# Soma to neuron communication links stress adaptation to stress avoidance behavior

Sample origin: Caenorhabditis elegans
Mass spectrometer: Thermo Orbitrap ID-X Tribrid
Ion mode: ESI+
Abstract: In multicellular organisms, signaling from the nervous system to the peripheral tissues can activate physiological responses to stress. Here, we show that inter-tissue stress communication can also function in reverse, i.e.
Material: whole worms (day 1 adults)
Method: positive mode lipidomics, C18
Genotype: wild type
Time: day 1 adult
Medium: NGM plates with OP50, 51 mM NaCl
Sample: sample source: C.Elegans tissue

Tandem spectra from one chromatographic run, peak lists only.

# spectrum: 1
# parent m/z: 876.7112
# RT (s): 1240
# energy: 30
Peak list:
  95.085:118
  127.999:80
  201.045:105
  230.190:90
  250.252:144
  524.454:88
  575.502:846
  577.512:124
  589.518:92
  598.484:88
  876.716:999

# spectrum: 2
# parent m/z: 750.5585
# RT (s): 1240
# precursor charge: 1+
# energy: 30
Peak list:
  88.112:999
  247.967:75
  312.710:74
  347.075:62
  520.303:67

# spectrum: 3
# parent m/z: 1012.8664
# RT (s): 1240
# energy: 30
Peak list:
  265.117:228
  310.311:578
  591.578:348
  605.586:999
  778.561:249

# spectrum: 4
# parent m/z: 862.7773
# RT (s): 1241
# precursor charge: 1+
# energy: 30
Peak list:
  95.085:966
  109.101:960
  121.101:649
  158.125:575
  178.198:552
  186.031:555
  274.859:667
  565.499:671
  575.504:685
  576.502:889
  577.504:999
  590.516:793
  797.896:626

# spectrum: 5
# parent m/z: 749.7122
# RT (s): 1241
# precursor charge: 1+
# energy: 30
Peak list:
  82.054:87
  88.112:999
  105.073:99
  113.039:96

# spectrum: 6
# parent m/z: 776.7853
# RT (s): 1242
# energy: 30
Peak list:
  88.112:999
  89.060:455
  105.083:321
  173.142:328
  184.073:425
  540.304:340

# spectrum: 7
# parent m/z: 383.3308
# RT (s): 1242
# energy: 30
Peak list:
  100.051:256
  103.017:246
  183.127:286
  244.753:259
  345.427:277
  383.333:999

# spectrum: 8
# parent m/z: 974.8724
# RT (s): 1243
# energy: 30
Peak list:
  102.128:999
  119.085:613
  131.085:753
  149.133:679
  593.383:648
  653.552:994
  655.572:838

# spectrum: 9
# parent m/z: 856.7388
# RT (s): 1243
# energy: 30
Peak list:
  95.086:538
  97.101:314
  105.963:212
  109.101:370
  121.102:465
  135.117:262
  204.214:232
  250.253:773
  287.238:227
  289.252:217
  343.661:258
  390.920:230
  813.606:209
  856.749:999

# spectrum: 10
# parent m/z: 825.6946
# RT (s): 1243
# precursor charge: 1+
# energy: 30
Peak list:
  149.130:39
  184.074:43
  535.473:40
  568.763:37
  583.467:45
  756.105:36
  825.693:999

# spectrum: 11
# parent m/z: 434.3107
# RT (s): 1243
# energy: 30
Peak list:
  54.159:192
  88.112:999
  102.127:282
  222.610:186

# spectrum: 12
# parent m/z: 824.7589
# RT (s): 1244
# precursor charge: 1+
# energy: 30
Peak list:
  95.086:688
  109.102:699
  178.023:426
  184.075:418
  340.986:341
  433.165:356
  441.990:335
  536.474:597
  537.477:999
  538.485:878
  539.497:505
  552.496:786
  563.497:591
  564.501:647
  565.497:469
  578.518:526
  668.589:442
  687.248:368

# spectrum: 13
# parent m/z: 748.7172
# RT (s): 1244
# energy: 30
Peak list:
  83.086:662
  96.889:389
  97.101:999
  111.117:844
  125.133:424
  229.746:405
  353.667:447
  384.992:473
  548.111:416
  561.662:478

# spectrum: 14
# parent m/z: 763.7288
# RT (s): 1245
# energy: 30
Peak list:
  102.127:999
  181.843:64
  224.119:52
  310.236:59
  323.995:68

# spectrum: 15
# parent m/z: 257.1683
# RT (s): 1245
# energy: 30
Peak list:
  74.155:218
  91.187:201
  162.340:178
  162.359:176
  257.166:999

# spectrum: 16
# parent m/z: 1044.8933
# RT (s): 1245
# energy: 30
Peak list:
  161.135:843
  197.097:922
  212.230:875
  224.745:779
  662.355:999

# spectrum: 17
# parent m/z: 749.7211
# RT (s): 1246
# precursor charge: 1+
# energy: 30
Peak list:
  81.044:107
  88.112:999
  91.014:110
  126.995:105

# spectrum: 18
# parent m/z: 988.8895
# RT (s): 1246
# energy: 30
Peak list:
  120.389:378
  146.486:446
  396.052:417
  521.432:432
  703.624:999

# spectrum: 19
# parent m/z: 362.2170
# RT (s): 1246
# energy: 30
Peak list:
  62.807:441
  67.053:454
  88.112:999
  96.154:500
  175.273:546
  197.695:560
  261.985:515

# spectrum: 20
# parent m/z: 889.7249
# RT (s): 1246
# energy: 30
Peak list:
  95.086:144
  121.101:161
  157.203:111
  435.982:110
  589.518:368
  590.523:320
  591.528:252
  602.534:169
  603.525:300
  685.175:142
  805.332:111
  889.718:999

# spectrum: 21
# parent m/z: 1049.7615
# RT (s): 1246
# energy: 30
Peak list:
  399.086:999
  648.582:748
  1032.567:799

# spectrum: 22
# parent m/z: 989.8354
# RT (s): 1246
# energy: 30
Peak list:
  105.287:872
  107.624:828
  158.828:830
  357.641:999
  817.677:827

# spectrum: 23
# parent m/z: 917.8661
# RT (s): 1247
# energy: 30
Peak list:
  102.128:999
  103.131:82
  124.025:13
  514.661:16

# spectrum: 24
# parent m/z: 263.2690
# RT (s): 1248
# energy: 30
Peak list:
  132.138:999
  170.715:214
  198.326:184

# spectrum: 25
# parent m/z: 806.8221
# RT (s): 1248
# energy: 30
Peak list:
  88.112:483
  95.086:339
  102.127:840
  123.117:412
  147.062:341
  184.074:999
  311.968:304
  521.455:795
  535.474:579
  549.490:463
  563.505:814

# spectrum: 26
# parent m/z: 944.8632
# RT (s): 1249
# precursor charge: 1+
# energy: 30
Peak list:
  102.127:999
  103.131:156
  106.139:33
  109.101:38
  387.005:29

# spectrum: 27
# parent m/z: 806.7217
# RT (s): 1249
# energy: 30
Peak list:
  88.112:551
  95.086:729
  102.128:974
  184.073:999
  261.809:408
  289.311:438
  521.454:661

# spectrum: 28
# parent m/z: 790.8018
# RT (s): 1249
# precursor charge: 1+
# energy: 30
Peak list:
  88.112:944
  95.085:664
  184.074:999
  373.209:555
  549.486:960

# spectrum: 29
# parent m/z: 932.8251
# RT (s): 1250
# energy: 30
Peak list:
  102.128:999
  103.131:123
  116.144:17
  289.246:12
  312.178:12
  352.042:12

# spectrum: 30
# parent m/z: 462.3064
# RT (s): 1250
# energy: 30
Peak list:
  73.271:225
  88.112:999
  102.128:869
  173.525:255
  283.562:234
  386.976:226
